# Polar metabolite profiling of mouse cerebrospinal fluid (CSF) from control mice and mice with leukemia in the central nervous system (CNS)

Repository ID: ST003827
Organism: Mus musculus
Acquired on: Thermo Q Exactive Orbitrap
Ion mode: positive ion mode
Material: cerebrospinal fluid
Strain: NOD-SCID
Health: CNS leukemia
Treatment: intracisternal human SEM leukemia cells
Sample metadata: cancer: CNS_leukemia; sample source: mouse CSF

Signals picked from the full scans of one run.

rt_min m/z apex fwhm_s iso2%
10.88 206.092 2.4e5 24 -
10.88 442.155 2.2e5 11 -
10.88 496.129 2.1e5 21 -
10.90 383.128 3.8e5 17 -
10.90 176.082 2.5e5 27 -
10.93 432.112 6.8e5 22 -
10.93 412.108 5.7e5 24 -
10.96 309.128 3.0e6 10 -
10.96 277.102 2.5e6 6 -
10.96 252.107 2.5e6 6 -
10.96 173.092 2.0e6 6 -
10.96 338.071 1.8e6 32 -
10.96 222.097 1.8e6 6 -
10.96 310.112 1.4e6 13 -
10.96 387.054 1.3e6 25 -
10.96 259.092 1.2e6 6 -
10.96 229.118 1.0e6 33 -
10.96 264.107 8.8e5 16 -
10.96 408.160 7.0e5 10 -
10.96 274.103 5.8e5 21 -
10.96 243.097 4.5e5 24 -
10.96 241.081 4.4e5 29 -
10.96 360.053 3.6e5 22 -
10.96 353.118 3.5e5 40 -
10.96 169.060 3.2e5 8 -
10.96 404.081 3.1e5 46 -
10.96 303.118 3.0e5 25 -
10.96 345.092 2.9e5 21 -
10.96 340.113 2.8e5 8 -
10.96 323.107 2.4e5 16 -
10.96 423.123 2.3e5 11 -
10.98 385.085 8.3e5 14 -
10.98 294.118 7.8e5 16 -
10.98 349.123 6.1e5 17 -
10.98 152.070 2.3e5 13 -
10.98 349.087 2.2e5 29 -
11.01 318.092 2.2e6 16 -
11.01 348.055 1.2e6 14 -
11.04 246.060 2.6e6 19 -
11.04 261.071 2.1e6 16 -
